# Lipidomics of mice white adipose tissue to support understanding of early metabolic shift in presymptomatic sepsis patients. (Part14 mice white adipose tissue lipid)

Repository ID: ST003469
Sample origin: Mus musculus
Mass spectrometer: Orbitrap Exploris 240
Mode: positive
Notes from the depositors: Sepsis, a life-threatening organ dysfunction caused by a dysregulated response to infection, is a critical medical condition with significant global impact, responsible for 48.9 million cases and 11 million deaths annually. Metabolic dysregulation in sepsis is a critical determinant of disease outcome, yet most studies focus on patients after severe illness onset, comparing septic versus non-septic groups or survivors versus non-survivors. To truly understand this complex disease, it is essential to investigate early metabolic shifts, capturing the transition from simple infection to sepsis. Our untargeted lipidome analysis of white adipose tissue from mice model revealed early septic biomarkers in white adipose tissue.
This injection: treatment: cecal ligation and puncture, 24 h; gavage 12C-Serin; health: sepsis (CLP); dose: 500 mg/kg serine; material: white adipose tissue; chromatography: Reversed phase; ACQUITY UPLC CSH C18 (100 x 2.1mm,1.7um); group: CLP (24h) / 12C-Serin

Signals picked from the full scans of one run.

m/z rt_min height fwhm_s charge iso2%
354.409 3.88 1.4e6 5 1 -
612.165 3.88 3.5e5 5 1 -
502.498 3.88 3.4e5 5 - -
544.391 3.88 2.2e5 3 - -
701.527 3.88 2.1e5 6 - -
669.153 3.91 6.5e5 3 1 39
798.560 3.91 2.4e5 8 - -
709.146 3.91 2.2e5 3 - -
816.574 3.92 3.0e5 9 1 -
778.581 3.93 2.1e5 4 - -
774.564 3.94 2.5e5 5 1 -
675.676 3.96 1.7e6 3 1 11
360.324 3.96 5.2e5 4 1 -
560.423 3.96 3.1e5 4 1 -
744.224 3.97 5.2e5 5 1 66
326.342 3.97 2.6e5 5 - -
716.193 3.98 4.5e5 5 1 42
409.310 4.00 1.1e6 3 - -
432.300 4.00 1.0e6 4 1 -
483.407 4.00 3.2e5 3 1 -
448.274 4.02 2.9e5 5 1 -
836.253 4.05 3.4e5 3 1 63
850.178 4.05 3.3e5 5 1 68
419.316 4.05 2.4e5 18 - -
808.223 4.05 2.2e5 3 1 59
822.147 4.06 1.6e6 4 1 65
593.158 4.06 6.5e5 5 1 -
513.349 4.06 5.8e5 3 1 -
780.190 4.06 3.2e5 3 1 48
800.580 4.06 2.8e5 5 1 -
214.918 4.06 2.4e5 53 - -
669.155 4.07 2.7e6 4 1 47
760.254 4.07 1.8e6 5 1 57
706.193 4.07 1.7e6 3 1 20
746.238 4.07 1.1e6 4 1 49
709.147 4.07 8.7e5 5 1 57
586.438 4.07 7.8e5 4 1 12
672.155 4.07 5.4e5 4 1 -
816.575 4.07 4.6e5 4 1 -
725.120 4.07 4.2e5 5 1 51
772.548 4.07 3.7e5 5 1 -
371.240 4.07 3.3e5 5 1 -
439.274 4.07 3.0e5 5 1 -
732.222 4.08 2.2e6 5 1 54
657.227 4.09 2.3e5 8 - -
538.182 4.10 4.9e5 5 1 33
598.147 4.10 2.9e5 3 - -
908.295 4.10 2.1e5 5 1 71
852.230 4.11 1.2e6 5 1 66
398.399 4.11 3.9e5 5 - -
505.087 4.14 1.0e6 4 1 30
489.055 4.14 4.0e5 5 1 -
595.137 4.15 2.4e6 4 - -
730.245 4.15 2.1e6 5 1 55
706.212 4.15 1.7e6 5 1 13
596.139 4.15 1.6e6 5 - -
597.138 4.15 1.0e6 4 - -
707.169 4.15 8.9e5 4 1 45
685.186 4.15 8.6e5 4 - -
723.143 4.15 8.2e5 4 1 47
686.187 4.15 6.5e5 4 - -
297.279 4.15 5.8e5 4 - -
687.185 4.15 4.8e5 6 - -
577.127 4.15 4.5e5 4 - -
746.260 4.15 3.5e5 5 - -
578.128 4.15 3.0e5 3 - -
579.126 4.15 2.6e5 3 - -
312.326 4.16 1.1e6 4 1 -
445.120 4.16 1.0e6 6 1 28
758.276 4.16 1.0e6 5 1 -
355.070 4.16 5.7e5 6 1 -
274.274 4.16 2.2e5 31 - -
684.203 4.16 2.1e5 4 - -
373.099 4.17 4.6e5 5 - -
336.260 4.17 4.0e5 5 3 -
209.102 4.17 3.2e5 4 - -
623.235 4.17 2.4e5 5 - -
503.107 4.18 1.6e6 4 1 22
638.271 4.18 1.5e6 4 1 33
1006.768 4.18 1.3e6 4 1 22
299.062 4.18 1.1e6 5 1 10
372.101 4.18 7.6e5 5 - -
617.153 4.18 6.5e5 5 - -
203.086 4.18 5.7e5 5 - -
618.154 4.18 4.7e5 4 1 -
610.239 4.18 4.1e5 3 1 -
601.179 4.18 3.3e5 4 - -
652.286 4.18 3.3e5 3 - -
598.285 4.18 3.0e5 4 - -
281.053 4.18 3.0e5 5 - -
633.150 4.18 2.9e5 7 1 -
798.264 4.18 2.6e5 9 - -
628.248 4.18 2.4e5 5 - -
581.198 4.18 2.3e5 4 - -
438.379 4.18 2.3e5 53 - -
520.333 4.18 2.2e5 6 - -
602.180 4.18 2.2e5 5 - -
594.159 4.19 4.5e5 4 1 -
536.165 4.19 3.6e5 5 - -
798.564 4.19 2.5e5 5 - -
